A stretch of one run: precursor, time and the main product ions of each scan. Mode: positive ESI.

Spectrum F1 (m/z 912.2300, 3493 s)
149.0447, 14
182.7865, 9
184.0738, 12
223.0632, 19
266.9946, 11
281.0502, 22
282.0523, 13
283.0475, 12
285.0096, 38
286.0107, 13
287.0068, 28
299.0630, 28
300.0613, 12
301.0586, 26
341.0159, 17
342.0177, 19
343.0144, 27
344.0175, 9
355.0705, 56
356.0702, 55
357.0677, 100
358.0680, 33
359.0278, 26
360.0276, 20
361.0268, 39
362.0266, 15
430.8494, 9
848.3497, 9

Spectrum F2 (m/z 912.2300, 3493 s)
266.9855, 28
268.9506, 25
281.0572, 45
282.0063, 36
283.0536, 52
340.9275, 40
341.9726, 41
343.0005, 49
355.1100, 45
356.0513, 51
357.0646, 53
358.0033, 30
359.0546, 28
371.1451, 59
372.0571, 67
373.0791, 79
374.0397, 38
375.0668, 23
430.1483, 25
431.0774, 85
432.1639, 35
433.0797, 23
445.1140, 34
446.1636, 47
447.1023, 100
448.1261, 57
449.1349, 43
523.0836, 44

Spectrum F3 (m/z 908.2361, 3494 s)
149.0448, 9
223.0632, 14
225.0434, 8
266.9996, 7
281.0510, 27
285.0094, 35
299.0615, 32
305.9788, 3
341.0178, 22
355.0695, 100
359.0282, 36
371.1039, 3
415.0323, 3
429.0891, 11

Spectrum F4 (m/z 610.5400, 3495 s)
149.0446, 9
167.0550, 2
221.0837, 20
239.0940, 9
255.2316, 3
266.9990, 3
281.0502, 11
283.2635, 12
285.0092, 11
299.0613, 11
313.2737, 9
337.2734, 9
355.0693, 100
356.0696, 5
400.9832, 7
415.0364, 9
418.9932, 5
489.0514, 2
575.5036, 7

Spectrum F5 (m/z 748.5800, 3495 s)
184.0388, 32
364.2802, 9
385.3030, 3
605.6260, 10
606.6694, 14
607.6212, 100
608.5928, 2
624.6470, 2
730.6372, 2

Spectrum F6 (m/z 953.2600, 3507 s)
326.3706, 15
351.2694, 14
355.2733, 11
356.1612, 16
368.2739, 15
567.7731, 11
584.6556, 11
640.3628, 17
657.8717, 18
669.4906, 10
680.7224, 15
684.2064, 14
781.0302, 21
791.7677, 23
804.2152, 12
831.8840, 12
847.8339, 15
851.7864, 16
855.8119, 11
858.0310, 12
860.1449, 16
893.9434, 17
894.5967, 11
896.6241, 19
909.8624, 38
934.9098, 40
935.7000, 100
936.6682, 38

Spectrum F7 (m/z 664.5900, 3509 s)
551.4509, 2
552.3678, 12
607.4438, 13
608.4192, 100
609.1760, 4
629.5788, 2

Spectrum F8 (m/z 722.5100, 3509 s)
124.9996, 3
146.9815, 2
184.0730, 100
185.0766, 26
186.0775, 12
598.5517, 8

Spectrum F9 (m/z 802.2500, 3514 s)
184.0315, 55
185.0081, 8
385.2591, 5
412.3297, 2
414.2903, 3
415.2614, 3
418.3589, 16
508.2599, 2
518.3361, 2
639.6487, 3
659.7964, 2
660.6052, 16
661.5935, 18
677.6666, 12
678.6200, 15
679.6412, 9
703.5776, 3
704.8142, 3
741.5671, 5
742.6436, 7
743.7056, 5
757.6650, 8
758.6132, 100
759.5896, 81
760.4475, 2
783.8065, 10
784.6781, 13

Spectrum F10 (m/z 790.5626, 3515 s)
120.9661, 5
124.9999, 3
164.0082, 9
167.9795, 2
184.0732, 100
185.0769, 9
186.0775, 7
262.2532, 3
341.3049, 2
385.2735, 9
441.2370, 2
506.2605, 3
605.5507, 3
627.5317, 4
649.5154, 16
747.4918, 3

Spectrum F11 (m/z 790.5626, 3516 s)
184.0290, 15
184.9780, 2
385.2754, 10
406.3118, 33
605.5734, 100
606.2738, 4
649.5623, 23
731.5614, 3
746.6273, 3
747.5388, 21
772.6608, 7

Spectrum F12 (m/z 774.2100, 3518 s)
184.0298, 79
185.1277, 2
207.0524, 10
237.0056, 100
266.9541, 3
311.0918, 16
355.0686, 16
371.1096, 23
385.1667, 8
390.2932, 9
414.2757, 4
429.1131, 10
459.2029, 6
481.2663, 2
503.2448, 3
631.7047, 7
632.6460, 63
633.6233, 31
650.6286, 26
651.5814, 9
730.5562, 3
731.5763, 86
756.6643, 3

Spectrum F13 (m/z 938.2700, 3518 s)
280.9993, 37
283.0398, 26
341.0423, 43
343.0489, 38
355.1383, 71
356.0978, 40
357.0796, 44
371.1344, 97
372.1951, 19
373.0266, 37
429.1310, 68
430.1512, 33
431.0996, 100
445.1624, 60
447.2010, 85
521.2130, 43
632.3392, 26
677.7622, 19
756.2086, 20
756.8551, 40
805.6339, 23
834.6953, 24
835.2982, 20
852.6527, 23
878.5978, 32
901.7609, 20
920.3678, 40
920.9679, 21

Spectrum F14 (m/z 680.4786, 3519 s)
184.0233, 5
309.2831, 3
311.3338, 7
353.3503, 3
533.1146, 5
535.5620, 16
538.6652, 3
539.5388, 9
550.4599, 3
557.5905, 16
561.6650, 6
563.5698, 4
568.3840, 4
577.5809, 4
583.5975, 10
589.5582, 3
599.5828, 9
617.5574, 35
620.6055, 11
622.4586, 6
623.6874, 5
624.5055, 18
635.0986, 17
635.7803, 26
644.6024, 6
645.5766, 7
662.4946, 100
663.5713, 26

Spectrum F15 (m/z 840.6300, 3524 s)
183.9720, 71
184.9502, 15
185.9820, 3
654.9516, 3
655.6175, 100
656.6257, 2
699.6377, 2
780.6190, 4
781.5789, 4
782.6924, 3
822.7758, 2

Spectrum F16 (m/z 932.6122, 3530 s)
341.4095, 9
490.4940, 9
526.4828, 9
528.5664, 8
626.5179, 8
627.6520, 100
630.3556, 7
634.6130, 8
650.2671, 7
711.6998, 12
727.9628, 10
770.6906, 13
793.5354, 8
829.7570, 8
830.6493, 16
831.7273, 7
836.8856, 8
837.5198, 12
844.7649, 7
852.0211, 13
869.8462, 30
872.6890, 16
874.6230, 14
876.0319, 10
887.7598, 35
896.7413, 24
914.7301, 79
915.5149, 9

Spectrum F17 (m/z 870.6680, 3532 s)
184.0836, 8
305.9462, 5
490.5376, 7
564.4716, 4
586.2937, 8
627.6169, 6
663.6414, 4
681.2714, 9
684.6719, 6
685.6881, 100
686.5999, 6
687.5796, 18
708.8542, 4
729.7362, 20
772.6067, 9
783.6211, 8
785.6821, 14
786.7201, 4
793.6659, 4
808.8647, 4
810.0421, 7
810.9148, 13
811.7274, 67
812.7046, 26
827.6595, 17
852.2496, 6
852.8851, 35
853.9277, 6

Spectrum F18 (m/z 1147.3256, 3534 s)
267.0245, 3
281.0823, 5
282.0049, 5
283.0369, 3
341.0495, 6
355.0356, 25
356.0820, 10
357.0890, 10
371.1742, 5
372.2243, 4
373.1806, 3
429.1380, 21
430.1190, 11
431.0985, 18
445.1438, 5
447.2058, 3
503.1973, 10
505.1562, 5
579.1711, 2
1097.3203, 7
1110.6254, 3
1112.2618, 23
1113.3248, 100

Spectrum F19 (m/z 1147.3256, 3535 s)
266.9956, 5
281.0197, 10
282.1353, 4
325.0501, 3
341.0497, 10
342.0481, 7
355.1017, 28
356.1028, 14
371.1182, 7
372.1229, 4
429.1052, 38
430.1234, 25
445.2644, 6
446.1315, 4
503.1401, 16
504.1485, 13
519.1972, 3
577.3088, 4
578.1934, 5
874.2227, 3
1096.3801, 4
1110.1509, 2
1111.6074, 32
1112.3384, 100

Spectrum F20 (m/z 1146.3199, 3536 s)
251.0383, 3
266.9648, 7
281.0444, 12
324.9762, 4
341.0645, 19
355.0823, 40
371.1222, 9
415.0494, 3
429.1124, 58
445.1387, 10
503.1211, 19
577.1740, 8
1094.7115, 3
1095.4631, 4
1109.6215, 5
1110.6589, 25
1111.3461, 100

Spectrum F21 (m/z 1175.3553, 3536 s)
249.2752, 8
267.0196, 25
268.9937, 5
281.0977, 17
282.0067, 5
325.2994, 9
341.1252, 11
342.0658, 9
343.0975, 17
355.0591, 92
356.0731, 41
357.1415, 32
371.2043, 7
373.2725, 10
429.1368, 68
430.1763, 67
431.2724, 29
445.1673, 13
503.1880, 23
504.2703, 10
505.1358, 11
519.3308, 6
579.2162, 7
643.6284, 5
651.1787, 7
919.4661, 6
1112.2297, 12
1113.3571, 100

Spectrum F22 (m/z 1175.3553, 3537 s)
265.0891, 7
267.2230, 10
267.9910, 8
281.0987, 32
282.0464, 10
324.9189, 5
326.1428, 8
341.0417, 47
342.0111, 9
355.0988, 100
356.1531, 36
370.0726, 6
371.2036, 21
372.1110, 11
429.1202, 89
430.1696, 68
445.2556, 35
446.1021, 11
503.2904, 42
504.1923, 42
519.3156, 8
652.1581, 7
890.4650, 5
1030.2308, 5
1096.1716, 7
1110.5759, 6
1112.2975, 51
1156.6234, 8

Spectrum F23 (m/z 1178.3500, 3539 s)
267.1921, 32
268.0798, 12
281.1158, 26
282.1096, 20
283.0753, 12
324.9854, 15
327.1060, 24
341.0185, 21
343.1049, 21
355.1423, 64
356.1101, 60
357.1387, 54
359.2703, 14
371.2488, 30
372.1837, 14
373.2260, 23
429.0895, 85
430.1326, 71
431.1255, 100
432.0940, 31
433.1301, 31
445.2000, 13
446.2786, 17
447.1647, 24
504.3177, 15
505.2190, 39
1114.5762, 21
1115.4303, 83

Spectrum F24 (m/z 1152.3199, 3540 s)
326.9576, 5
355.1788, 7
356.0984, 11
357.1393, 11
358.0792, 8
430.1836, 11
431.1397, 19
432.1294, 14
433.1789, 11
446.1432, 6
507.1999, 6
1116.0419, 12
1117.2925, 100

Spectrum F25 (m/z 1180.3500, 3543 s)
281.1057, 29
282.0752, 26
297.1192, 23
341.2458, 18
342.0957, 50
344.0655, 53
355.1458, 27
356.0682, 33
357.1176, 96
358.1653, 50
359.1306, 40
373.2163, 41
374.1664, 41
374.8242, 29
430.2155, 70
431.1830, 100
432.1786, 83
433.2368, 45
445.2128, 25
446.4070, 34
505.5332, 25
506.2796, 18
507.1856, 27
522.3358, 17
525.1481, 27
784.7365, 23
798.6835, 33
1117.4054, 92

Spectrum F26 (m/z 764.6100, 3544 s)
184.0731, 100
185.0767, 23
186.0774, 10
764.6089, 3

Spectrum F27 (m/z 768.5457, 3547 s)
184.0258, 3
627.5826, 100
628.3315, 4
708.7386, 4
709.5698, 61
725.5422, 23

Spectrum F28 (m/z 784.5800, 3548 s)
183.9921, 4
309.2562, 5
601.5870, 15
643.6266, 3
724.8704, 19
725.5697, 100
726.5352, 2

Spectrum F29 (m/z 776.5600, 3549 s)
184.0027, 8
237.0264, 7
238.1037, 2
239.0571, 2
385.2773, 36
386.1870, 2
390.2896, 5
392.2608, 100
392.9876, 4
635.5991, 8
650.6382, 2
651.6310, 21
652.6639, 15
653.5768, 3
732.6067, 8
733.5686, 31
758.5658, 18

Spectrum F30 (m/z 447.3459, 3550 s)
85.1155, 17
99.0797, 14
141.0503, 64
148.9624, 5
287.9340, 3
289.0744, 100
307.1462, 29
431.0748, 11

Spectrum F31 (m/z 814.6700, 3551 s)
124.9997, 4
184.0732, 100
185.0768, 21
186.0775, 10

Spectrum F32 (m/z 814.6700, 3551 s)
183.9738, 100
184.9754, 19
185.9759, 8
629.6490, 3
673.5371, 9
716.6438, 2
754.5945, 7
755.6246, 7
756.6061, 4
771.5449, 13
795.7073, 5
796.7871, 9

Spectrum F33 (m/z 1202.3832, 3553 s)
340.9523, 11
429.0392, 14
503.5117, 20
521.4352, 11
546.2769, 13
681.6516, 9
744.8154, 10
782.7207, 11
807.1868, 31
809.1187, 11
811.6925, 12
812.8091, 27
838.3395, 10
844.9406, 11
866.0890, 17
937.6328, 10
938.6119, 10
954.8481, 15
1054.0237, 13
1067.6538, 11
1070.8024, 10
1074.1006, 10
1116.6631, 12
1120.7915, 10
1144.7908, 34
1166.6437, 9
1184.1312, 100
1185.2577, 31

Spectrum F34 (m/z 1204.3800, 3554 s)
281.2132, 56
569.7041, 29
593.4468, 40
727.6191, 24
735.6367, 26
745.5515, 65
784.8911, 30
786.7041, 41
810.8220, 40
812.2816, 48
830.8726, 51
834.7458, 25
881.8837, 30
890.2264, 54
909.7457, 32
918.6733, 33
974.1479, 39
984.2080, 55
1010.4868, 36
1041.8315, 50
1062.9150, 73
1078.4257, 58
1084.8284, 36
1135.7546, 28
1146.1434, 79
1160.8926, 56
1170.0741, 28
1186.6022, 100

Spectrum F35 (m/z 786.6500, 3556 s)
184.0013, 100
184.9937, 8
603.5579, 2
726.6161, 6
727.5833, 19
768.7180, 12

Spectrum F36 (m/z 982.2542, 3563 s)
264.9703, 9
266.9579, 24
281.0636, 66
325.0102, 14
341.1194, 49
355.0984, 92
356.1513, 10
357.1348, 10
371.1411, 84
375.2777, 14
402.1736, 9
429.1920, 68
430.0694, 16
431.1254, 12
445.1085, 100
503.2770, 32
505.2353, 19
519.2041, 17
595.1392, 10
777.4967, 11
813.3408, 10
840.9967, 10
893.8276, 9
922.6761, 10
923.8116, 14
964.1215, 39
965.0416, 33
966.0051, 11

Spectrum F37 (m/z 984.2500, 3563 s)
267.0621, 35
281.0527, 50
281.9947, 50
283.0685, 43
327.1364, 30
341.1130, 82
343.1720, 22
355.1428, 65
356.1331, 36
357.0706, 24
371.1776, 86
372.1956, 29
429.0355, 40
430.1840, 35
431.0957, 70
445.1514, 49
446.1042, 24
447.0668, 57
478.4983, 22
503.1423, 45
755.7740, 24
813.6656, 23
825.8474, 22
902.6967, 23
926.8705, 42
927.6956, 25
965.9694, 100
966.9149, 99

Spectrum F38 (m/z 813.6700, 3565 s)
184.0074, 100
184.9915, 18
185.9669, 4
628.5760, 7
629.6687, 2
752.6974, 2
753.6147, 18
754.6636, 10
794.7578, 4
795.7484, 14

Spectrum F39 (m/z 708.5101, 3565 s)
184.0731, 12
185.0768, 3
439.2029, 5
495.2655, 72
551.3276, 100
607.3904, 57
663.4528, 12

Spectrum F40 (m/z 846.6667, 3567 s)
184.1178, 38
562.3911, 13
564.2966, 10
575.6357, 6
605.5466, 8
639.3560, 8
640.4412, 14
641.4360, 11
661.1627, 13
661.7680, 98
662.4744, 7
663.5824, 12
705.7708, 100
706.6406, 7
723.5991, 9
765.8783, 6
783.7748, 10
786.9351, 27
787.7256, 87
788.7859, 23
790.5669, 11
791.5609, 11
801.7819, 16
803.5646, 36
812.0026, 6
828.7483, 44
829.7538, 11
846.6740, 32

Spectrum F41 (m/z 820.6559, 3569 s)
184.0068, 72
521.4662, 3
537.5944, 3
552.5178, 3
635.6218, 19
636.7057, 4
637.5769, 4
677.7659, 6
678.6156, 13
679.5948, 100
680.6503, 5
697.6732, 4
757.8066, 11
759.8889, 6
760.6146, 48
761.5889, 73
762.7136, 55
775.7711, 6
776.5845, 14
777.5477, 58
778.6282, 4
784.7449, 3
785.7026, 4
786.6644, 4
790.0154, 3
801.9163, 5
802.6864, 18
803.5933, 8

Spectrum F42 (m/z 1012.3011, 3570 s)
267.0864, 6
281.0512, 25
299.0931, 4
341.1171, 17
355.0671, 39
371.0637, 24
429.1159, 60
445.1620, 10
503.1362, 72
503.9330, 5
519.2621, 7
550.2333, 4
593.1720, 9
650.9132, 4
728.3728, 4
768.8058, 4
807.8622, 4
855.1252, 4
900.5521, 14
940.0312, 4
947.3184, 7
955.5204, 17
956.6024, 83
957.3615, 6
963.1134, 100
977.2808, 42
993.9835, 7
994.8717, 14

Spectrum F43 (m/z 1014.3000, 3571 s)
281.1248, 15
282.1204, 6
341.0241, 9
343.0332, 15
355.1287, 11
357.1035, 9
371.1543, 12
373.1695, 5
429.1251, 39
430.2026, 22
431.1677, 26
503.1943, 13
504.3161, 17
505.3833, 19
523.2894, 6
578.3218, 5
617.4374, 6
797.9241, 6
810.7720, 14
911.4226, 7
949.1835, 7
958.6497, 7
964.5311, 8
965.3308, 100
969.7032, 9
979.4407, 27
995.8365, 5
997.0017, 7

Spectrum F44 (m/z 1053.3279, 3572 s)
254.2287, 40
331.1924, 28
345.2217, 31
385.1087, 26
443.2404, 25
461.2543, 53
475.2721, 28
549.0956, 27
571.3561, 27
667.7741, 47
684.4747, 54
747.4027, 26
771.1699, 33
777.5245, 27
794.5356, 23
811.6960, 23
815.0453, 26
846.1133, 53
848.6287, 26
851.6165, 28
869.9696, 47
883.8483, 30
991.1252, 60
993.4927, 69
994.6196, 28
1017.2565, 30
1035.2365, 85
1035.9585, 100

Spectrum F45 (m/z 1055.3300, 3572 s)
266.9677, 20
340.9567, 15
356.1439, 37
433.3135, 95
503.5624, 17
505.6124, 25
513.2950, 29
573.5954, 43
617.5977, 26
646.0734, 17
671.6031, 40
683.4980, 19
688.8444, 17
716.1722, 16
727.5759, 26
743.4938, 51
770.5198, 17
782.7258, 18
800.4449, 25
851.7825, 30
932.5284, 16
962.6390, 37
983.0336, 19
996.5702, 84
1026.9127, 18
1031.1517, 28
1037.7518, 100
1038.5292, 19

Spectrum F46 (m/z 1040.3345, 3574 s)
249.0145, 3
250.9394, 4
266.9976, 8
281.0844, 39
281.8994, 2
324.9936, 4
341.0710, 24
355.0630, 47
369.1467, 2
371.1149, 22
415.2653, 3
429.1068, 95
429.8712, 3
445.1457, 15
459.4117, 3
503.0972, 100
503.9183, 3
519.1558, 6
741.2449, 6
963.2406, 42
977.4149, 17
978.2982, 2
1022.5385, 5

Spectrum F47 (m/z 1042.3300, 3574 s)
268.0996, 14
281.1574, 68
282.1110, 16
283.1620, 15
325.1110, 19
341.0521, 42
342.1584, 30
355.1308, 53
356.1230, 15
357.1303, 20
359.2010, 10
371.1445, 15
372.2508, 10
373.3039, 13
429.2039, 63
430.1547, 56
431.2032, 54
445.3188, 12
447.1244, 14
503.1181, 59
504.1202, 21
505.1672, 59
520.3138, 10
521.2969, 11
960.5574, 11
965.1588, 100
979.3160, 46
980.0837, 11

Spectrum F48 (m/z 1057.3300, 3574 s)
220.9632, 6
281.2158, 21
404.4698, 26
429.1229, 26
433.5082, 29
434.2830, 22
435.4462, 43
457.1090, 49
504.0724, 28
505.1281, 16
587.6146, 20
669.7208, 36
683.5697, 39
785.7826, 14
788.3181, 33
791.4836, 19
864.7852, 13
874.2384, 26
911.4803, 61
996.8976, 20
997.6307, 38
1012.8715, 21
1014.4236, 38
1020.9242, 39
1039.9685, 100
1041.2402, 14

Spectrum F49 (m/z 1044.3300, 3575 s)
269.0611, 10
281.1570, 23
282.0892, 11
283.0948, 14
285.0999, 16
343.0440, 11
355.1516, 25
356.1257, 26
357.2627, 35
429.1064, 21
430.4389, 31
431.2086, 39
432.1796, 23
433.0809, 14
445.2572, 20
449.3177, 11
503.2273, 12
504.1598, 23
505.2859, 48
506.0639, 43
507.2271, 31
727.6736, 10
944.8839, 11
951.4177, 11
965.7300, 16
967.2758, 100
981.3685, 54
984.5223, 11

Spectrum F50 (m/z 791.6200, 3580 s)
124.9997, 3
184.0731, 100
185.0768, 29
186.0775, 21
187.0808, 2

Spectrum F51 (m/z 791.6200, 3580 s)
184.0111, 100
185.0243, 41
185.9945, 23
186.9999, 2
649.7217, 4
650.5519, 11
732.6190, 3
747.5873, 5
748.5444, 14

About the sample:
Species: Mus musculus
Instrument: LTQ Orbitrap Velos
Preparation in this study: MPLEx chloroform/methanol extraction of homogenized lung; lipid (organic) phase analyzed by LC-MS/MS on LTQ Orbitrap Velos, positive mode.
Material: lung
Method: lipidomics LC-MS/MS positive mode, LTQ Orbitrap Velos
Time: 1 days
Treatment: mock infection (PBS)
Data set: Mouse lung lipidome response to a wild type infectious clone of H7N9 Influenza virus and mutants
